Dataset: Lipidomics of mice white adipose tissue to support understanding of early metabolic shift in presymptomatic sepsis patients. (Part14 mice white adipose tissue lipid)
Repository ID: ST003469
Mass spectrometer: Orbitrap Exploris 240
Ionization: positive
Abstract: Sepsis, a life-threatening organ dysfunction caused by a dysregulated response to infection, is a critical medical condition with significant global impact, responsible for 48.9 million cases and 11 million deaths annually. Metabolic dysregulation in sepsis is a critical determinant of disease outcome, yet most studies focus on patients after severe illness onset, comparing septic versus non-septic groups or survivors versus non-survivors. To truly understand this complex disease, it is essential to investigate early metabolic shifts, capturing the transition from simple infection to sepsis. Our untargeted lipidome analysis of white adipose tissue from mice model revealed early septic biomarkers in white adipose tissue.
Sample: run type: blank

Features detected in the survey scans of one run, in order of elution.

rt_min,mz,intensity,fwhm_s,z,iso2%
6.48,893.258,5.6e5,7,-,-
6.48,670.240,5.6e5,24,-,-
6.48,802.163,3.4e5,7,-,-
6.50,892.257,6.2e5,7,-,-
6.50,894.256,5.2e5,8,1,-
6.50,447.117,2.6e5,8,-,-
6.50,429.089,2.4e5,8,-,-
6.50,614.484,1.6e5,14,-,-
6.51,520.140,4.5e5,10,-,-
6.51,671.241,4.4e5,8,-,-
6.51,555.177,2.8e5,29,-,-
6.51,556.174,2.0e5,16,-,-
6.51,1002.267,1.8e5,5,-,-
6.52,519.139,8.1e5,10,-,-
6.52,769.140,8.0e5,6,-,-
6.52,360.363,6.5e5,103,-,-
6.52,593.158,6.0e5,6,1,-
6.52,719.228,3.0e5,8,-,-
6.52,616.463,2.3e5,5,-,-
6.52,713.163,1.4e5,6,-,-
6.53,581.105,8.4e5,6,-,-
6.53,596.223,3.5e5,105,-,-
6.53,761.594,2.6e5,8,-,-
6.53,791.121,2.4e5,7,-,-
6.53,730.289,2.1e5,8,-,-
6.53,426.343,1.8e5,11,-,-
6.53,798.156,1.8e5,6,-,-
6.53,892.543,1.7e5,28,-,-
6.53,565.354,1.6e5,6,-,-
6.54,475.004,8.7e5,6,1,40
6.54,774.253,2.7e5,7,1,-
6.54,848.516,1.8e5,25,-,-
6.54,1030.764,1.7e5,5,-,-
6.54,354.285,1.4e5,54,-,-
6.55,203.086,8.8e5,5,-,-
6.55,612.163,7.5e5,6,1,40
6.55,770.141,5.4e5,6,-,-
6.55,845.120,2.9e5,5,1,-
6.55,747.219,2.6e5,6,-,-
6.55,793.121,2.2e5,6,-,-
6.55,780.510,1.8e5,5,-,-
6.55,775.151,1.7e5,6,-,-
6.55,558.422,1.6e5,33,-,-
6.55,799.159,1.6e5,9,-,-
6.55,418.995,1.5e5,7,-,-
6.55,225.043,1.4e5,5,-,-
6.56,729.230,1.7e6,6,-,-
6.56,716.229,1.4e6,7,1,52
6.56,655.195,9.9e5,6,1,40
6.56,570.548,9.6e5,6,1,-
6.56,742.561,5.2e5,6,1,-
6.56,771.139,5.2e5,6,-,-
6.56,684.203,5.0e5,8,-,-
6.56,764.543,3.5e5,6,-,-
6.56,523.097,3.4e5,6,-,-
6.56,746.221,3.2e5,6,-,-
6.56,748.218,3.1e5,5,-,-
6.56,359.028,2.2e5,7,-,-
6.56,227.450,2.1e5,7,-,-
6.56,751.177,1.9e5,7,-,-
6.56,788.269,1.8e5,6,-,-
6.56,758.581,1.7e5,5,-,-
6.57,727.234,4.5e5,5,-,-
6.57,582.105,3.6e5,6,-,-
6.57,788.479,2.0e5,3,-,-
6.58,432.280,2.9e5,32,-,-
6.58,806.085,2.7e5,3,1,-
6.58,556.175,2.4e5,4,-,-
6.58,459.361,2.1e5,5,-,-
6.58,520.333,1.4e5,35,-,-
6.59,914.196,1.5e6,7,1,-
6.59,968.259,6.5e5,7,-,-
6.59,956.238,2.9e5,7,-,-
6.59,967.260,1.7e5,6,-,-
6.59,755.555,1.6e5,3,-,-
6.59,959.231,1.5e5,5,-,-
6.60,969.260,6.4e5,6,1,42
6.60,242.121,1.8e5,33,-,-
6.60,777.580,1.7e5,6,-,-
6.63,893.303,1.9e5,8,-,-
6.63,966.261,1.8e5,14,-,-
6.63,957.238,1.6e5,6,-,-
6.64,439.997,1.5e5,9,3,-
6.66,659.491,3.2e5,8,2,-
6.68,986.216,2.8e5,9,1,89
6.69,1000.268,6.8e5,7,1,85
6.76,864.230,6.5e5,6,1,61
6.76,893.261,2.0e5,7,-,-
6.76,857.129,1.8e5,7,1,69
6.77,836.199,1.6e6,7,1,65
6.77,520.225,4.9e5,6,1,23
6.77,801.162,2.7e5,7,1,56
6.77,892.256,2.2e5,7,-,-
6.77,878.243,2.0e5,5,1,67
6.77,894.260,1.9e5,7,1,24
6.77,894.193,1.8e5,7,1,50
6.77,893.194,1.8e5,7,-,-
6.77,841.154,1.7e5,7,1,58
6.78,640.232,1.3e6,7,1,40
6.78,580.192,1.4e5,7,1,-
6.83,933.127,2.0e5,12,1,75
6.83,918.147,1.5e5,9,1,52
6.85,940.228,6.6e5,14,1,81
6.85,910.218,6.5e5,17,1,-
6.85,954.244,2.8e5,13,1,-
6.87,912.197,1.9e6,15,1,-
6.87,812.323,1.3e5,7,-,-
6.88,916.195,4.4e5,13,-,-
6.88,1074.287,2.0e5,14,-,-
6.88,1076.286,1.9e5,14,-,-
6.90,1164.138,2.8e5,7,-,-
6.92,1165.138,3.6e5,7,1,66
6.92,1220.199,1.3e5,7,1,-
6.94,788.233,1.4e5,7,-,-
6.95,760.200,8.4e5,7,1,53
6.96,737.641,2.8e5,8,-,-
6.97,986.216,6.8e5,13,-,-
6.97,1000.269,3.6e5,8,1,87
6.97,760.629,2.2e5,9,-,-
6.99,1075.288,1.9e5,13,-,-
7.00,987.217,6.5e5,13,1,59
7.00,1042.279,2.5e5,11,1,-
7.06,580.192,1.7e5,7,1,-
7.08,686.219,7.0e5,9,1,55
7.10,662.232,2.5e5,7,-,-
7.10,748.185,1.7e5,8,-,-
7.10,898.167,1.3e5,6,-,-
7.12,757.554,1.9e5,3,-,-
7.12,1061.233,1.7e5,5,1,-
7.13,226.159,1.4e5,15,-,-
7.15,803.321,6.6e5,7,-,-
7.15,282.905,3.5e5,83,-,-
7.15,521.328,2.0e5,3,-,-
7.15,688.181,1.9e5,5,-,-
7.15,730.242,1.9e5,8,-,-
7.15,564.359,1.8e5,10,-,-
7.15,281.052,1.4e5,8,-,-
7.15,701.526,1.3e5,5,-,-
7.16,445.120,6.9e5,8,-,-
7.16,430.089,3.2e5,7,-,-
7.16,684.204,2.8e5,8,-,-
7.16,750.216,2.2e5,7,-,-
7.16,225.043,2.0e5,9,-,-
7.16,1210.812,1.7e5,8,-,-
7.17,786.311,1.5e6,7,1,59
7.17,766.190,1.0e6,7,1,32
7.17,745.191,7.6e5,6,-,-
7.17,746.190,6.6e5,8,-,-
7.17,482.405,4.0e5,12,-,-
7.17,651.146,3.2e5,5,1,-
7.17,760.463,2.0e5,24,-,-
7.17,341.018,1.8e5,5,-,-
7.17,499.314,1.4e5,8,-,-
7.18,791.250,1.1e6,6,-,-
7.18,203.086,9.6e5,5,-,-
7.18,771.273,7.8e5,6,-,-
7.18,355.070,6.9e5,8,1,21
7.18,429.089,6.4e5,7,-,-
7.18,359.029,5.4e5,7,1,-
7.18,758.276,4.2e5,7,1,64
7.18,389.397,3.5e5,104,-,-
7.18,447.118,2.7e5,7,-,-
7.18,864.231,2.6e5,6,-,-
7.18,751.214,2.4e5,7,-,-
7.18,440.358,2.3e5,5,-,-
7.18,522.203,2.3e5,5,-,-
7.18,431.086,2.1e5,7,-,-
7.18,660.492,2.1e5,7,-,-
7.18,227.450,1.8e5,7,-,-
7.18,600.468,1.8e5,12,-,-
7.18,514.395,1.7e5,12,-,-
7.18,418.880,1.4e5,5,-,-
7.19,790.247,1.3e6,7,-,-
7.19,765.192,1.2e6,7,-,-
7.19,792.247,9.4e5,6,1,32
7.19,836.198,8.2e5,8,-,-
7.19,837.199,7.3e5,8,1,43
7.19,816.264,7.0e5,5,1,-
7.19,785.286,4.4e5,8,-,-
7.19,804.324,4.2e5,5,-,-
7.19,749.215,3.0e5,7,-,-
7.19,519.138,2.8e5,9,-,-
7.19,804.491,2.7e5,7,-,-
7.19,1211.815,1.7e5,7,-,-
7.20,299.062,4.5e5,11,-,-
7.20,819.276,2.7e5,11,1,-
7.20,940.231,1.9e5,6,-,-
7.20,268.978,1.5e5,9,-,-
7.21,454.462,2.2e5,7,-,-
7.21,865.231,1.7e5,4,-,-
7.22,910.219,3.7e5,8,-,-
7.22,913.201,3.5e5,9,1,-
7.22,520.333,1.6e5,44,-,-
7.23,912.203,3.5e5,9,-,-
7.23,911.219,3.5e5,6,-,-
7.23,880.285,2.0e5,8,1,-
7.25,908.314,2.5e5,19,1,31
7.27,1001.270,3.1e5,11,1,60
7.27,892.301,1.8e5,17,-,-
7.28,906.314,3.7e5,20,-,-
7.29,1074.288,1.4e5,8,1,95
7.33,862.287,4.9e5,7,1,64
7.44,659.527,2.2e5,7,-,-
7.47,616.463,1.7e5,45,-,-
7.47,368.389,1.5e5,4,-,-
7.48,716.522,1.6e5,3,-,-
7.48,871.181,1.3e5,5,-,-
7.49,884.259,1.6e6,7,1,15
7.49,906.314,3.0e5,10,1,-
7.49,869.243,1.7e5,7,1,-
7.50,913.289,3.4e5,7,-,-
7.50,745.546,1.9e5,6,-,-
7.50,781.132,1.8e5,7,1,-
7.50,433.330,1.5e5,5,-,-
7.50,255.944,1.3e5,30,-,-
7.51,788.233,1.0e6,7,1,59
7.51,840.196,5.4e5,7,1,-
7.51,203.086,4.3e5,14,-,-
7.51,835.217,2.5e5,7,-,-
7.51,1070.271,1.8e5,6,1,72
7.51,972.166,1.6e5,8,1,106
7.51,543.340,1.4e5,17,-,-
7.51,777.071,1.3e5,6,-,-
7.52,878.242,5.8e5,8,-,-
7.52,912.199,5.4e5,8,1,69
7.52,822.174,2.7e5,8,1,-
7.52,630.193,2.6e5,83,-,-
7.52,834.221,2.1e5,10,-,-
7.52,815.213,1.5e5,10,-,-
7.52,865.651,1.4e5,8,-,-
7.53,686.219,1.6e6,10,1,54
7.53,864.230,7.1e5,8,1,90
7.53,879.242,5.8e5,8,-,-
7.53,821.184,4.4e5,8,-,-
7.53,841.153,2.7e5,6,1,76
7.53,892.258,2.6e5,6,-,-
7.53,803.161,2.3e5,6,-,-
7.53,396.332,1.6e5,22,-,-
7.53,914.289,1.3e5,8,-,-
7.54,893.256,3.6e5,8,-,-
7.54,858.227,3.3e5,8,-,-
7.54,862.183,2.5e5,6,-,-
7.54,368.425,2.1e5,102,1,-
7.54,911.221,1.9e5,8,-,-
7.54,484.384,1.9e5,22,-,-
7.54,203.081,1.8e5,16,-,-
7.54,565.354,1.6e5,12,-,-
7.54,744.453,1.3e5,25,-,-
7.54,910.228,1.3e5,5,-,-
7.55,1062.227,2.3e5,8,1,-
7.56,350.893,2.4e5,101,-,-
7.56,1060.235,1.8e5,8,1,-
7.56,752.559,1.4e5,17,-,-
7.61,702.493,1.5e5,7,2,-
7.62,863.288,4.1e5,8,1,32
7.62,862.287,3.3e5,10,-,-
7.62,987.218,2.5e5,8,1,-
7.63,832.295,6.6e5,8,-,-
7.63,833.296,5.6e5,8,1,37
7.63,802.248,4.3e5,14,-,-
7.63,747.191,3.3e5,8,-,-
7.63,725.164,2.9e5,7,-,-
7.63,579.105,2.0e5,9,1,42
7.63,777.326,1.8e5,7,-,-
7.63,496.421,1.7e5,81,-,-
7.63,759.570,1.5e5,5,-,-
7.63,1042.278,1.4e5,5,-,-
7.63,672.411,1.3e5,34,-,-
7.64,790.248,6.2e5,8,1,55
7.64,758.222,5.0e5,9,1,-
7.64,686.183,4.3e5,8,1,51
7.64,803.248,4.1e5,8,-,-
7.64,711.203,3.6e5,7,1,49
7.64,726.165,3.0e5,5,1,25
7.64,758.569,1.4e5,9,-,-
7.65,986.219,2.3e5,12,-,-
7.65,572.437,1.6e5,44,-,-
7.65,989.215,1.3e5,7,-,-
7.66,794.245,1.6e5,9,-,-
7.66,985.235,1.4e5,20,-,-
7.67,667.177,2.2e5,8,1,-
7.75,1001.271,1.7e5,10,-,-
7.77,879.285,1.4e5,7,-,-
7.78,906.314,2.2e5,9,1,-
7.79,686.219,6.2e5,11,1,-
7.79,242.121,1.7e5,45,-,-
7.80,1074.287,1.5e5,10,1,85
7.80,689.218,1.5e5,10,1,-
7.81,721.164,5.9e5,7,1,54
7.81,743.285,3.8e5,7,-,-
7.81,714.251,2.4e5,7,-,-
7.81,446.121,2.3e5,11,-,-
7.81,715.250,1.9e5,7,1,24
7.81,705.189,1.9e5,3,1,45
7.81,447.118,1.5e5,9,-,-
7.81,942.229,1.4e5,9,-,-
7.82,742.285,4.4e5,7,-,-
7.82,727.246,2.3e5,7,-,-
7.82,911.292,2.0e5,7,1,-
7.82,258.098,1.5e5,44,-,-
7.82,720.534,1.5e5,3,-,-
7.83,912.198,6.0e5,9,1,83
7.83,593.158,6.0e5,8,1,39
7.83,894.278,3.0e5,9,-,-
7.83,873.159,2.5e5,7,-,-
7.83,874.161,2.4e5,8,1,50
7.83,857.185,2.4e5,8,1,94
7.83,968.260,1.8e5,5,1,54
7.85,852.230,1.9e6,7,1,64
7.85,880.261,1.0e6,7,1,54
7.85,908.293,4.5e5,7,1,69
7.85,566.457,4.2e5,8,1,-
7.85,940.230,2.5e5,7,1,-
7.85,379.014,2.2e5,3,-,-
7.85,817.193,1.9e5,5,1,65
7.85,640.588,1.5e5,7,-,-
7.85,220.935,1.4e5,44,-,-
7.85,892.301,1.4e5,24,-,-
7.86,895.279,3.0e5,8,1,-
7.92,658.511,1.4e5,7,-,-
7.93,424.363,2.2e5,29,-,-
7.97,238.099,6.9e5,50,-,-
8.00,938.286,1.6e6,9,-,-
8.00,971.315,1.5e6,9,-,-
8.00,1222.200,1.2e6,6,-,-
8.00,941.284,8.8e5,10,-,-
8.00,741.197,5.7e5,5,-,-
8.01,227.451,1.1e6,6,-,-
8.01,761.201,1.0e6,4,-,-
8.01,1166.134,8.0e5,3,-,-
8.01,855.249,7.6e5,4,-,-
8.02,879.284,1.5e6,9,1,-
8.02,231.064,8.8e5,9,-,-
8.02,300.061,7.2e5,9,-,-
8.03,371.101,1.9e6,10,-,-
8.03,231.071,1.5e6,8,-,-
8.03,357.067,1.1e6,6,-,-
8.03,231.321,1.0e6,8,-,-
8.03,341.018,9.5e5,5,-,-
8.03,372.102,8.9e5,8,-,-
8.03,231.820,6.4e5,6,-,-
8.04,818.212,1.4e6,9,-,-
8.04,909.248,1.1e6,8,-,-
8.04,231.564,8.3e5,8,-,-
8.04,227.022,8.2e5,7,-,-
8.05,285.009,2.0e6,8,-,-
8.05,833.224,1.7e6,8,1,69
8.05,445.120,1.4e6,9,-,-
8.05,308.026,1.4e6,7,-,-
8.05,225.043,1.2e6,9,-,-
8.05,906.315,1.2e6,4,-,-
8.06,986.330,1.8e6,8,-,-
8.06,281.051,7.9e5,8,-,-
8.07,958.297,1.7e6,8,-,-
8.07,878.282,1.7e6,8,-,-
8.07,940.285,1.4e6,8,-,-
8.07,836.223,1.2e6,3,-,-
8.07,231.570,1.1e6,8,-,-
8.09,702.213,1.1e6,3,-,-
8.11,704.211,4.5e5,11,-,-
8.12,913.292,1.2e6,8,-,-
8.12,745.260,4.6e5,7,-,-
8.12,980.274,4.4e5,3,-,-
8.13,775.595,1.5e6,10,1,-
8.13,554.176,5.5e5,47,-,-
8.15,424.363,2.0e5,14,-,-
8.16,238.099,5.3e5,140,-,-
8.16,753.702,4.5e5,4,-,-
8.16,596.223,3.0e5,59,-,-
8.16,388.254,2.7e5,4,-,-
8.16,746.259,2.5e5,28,-,-
8.16,496.421,1.7e5,71,-,-
8.17,745.152,9.8e5,5,1,46
8.17,866.246,6.4e5,6,1,69
8.17,879.242,5.4e5,6,-,-
8.17,744.260,5.4e5,30,-,-
8.17,878.242,4.8e5,6,-,-
8.17,432.280,2.9e5,13,-,-
8.17,791.571,2.4e5,6,-,-
8.17,354.285,1.6e5,18,-,-
8.17,227.449,1.5e5,7,-,-
8.18,1081.300,2.2e5,5,-,-
8.18,1070.271,1.9e5,6,-,-
8.18,598.222,1.4e5,6,-,-
8.18,631.193,1.4e5,17,-,-
8.19,878.158,3.4e5,6,-,-
8.19,214.918,2.9e5,136,-,-
8.19,838.569,2.0e5,5,-,-
8.19,747.260,1.7e5,7,-,-
8.19,212.144,1.6e5,5,-,-
8.20,1222.199,5.9e5,9,-,-
8.20,297.082,4.3e5,113,-,-
8.20,761.201,4.2e5,11,-,-
8.20,1225.196,1.7e5,6,-,-
8.20,1043.278,1.7e5,6,-,-
8.20,672.241,1.5e5,12,-,-
8.21,396.332,1.8e5,5,-,-
8.23,1164.137,9.6e5,8,1,-
8.23,1192.167,2.4e5,8,1,106
8.23,987.219,2.2e5,15,-,-
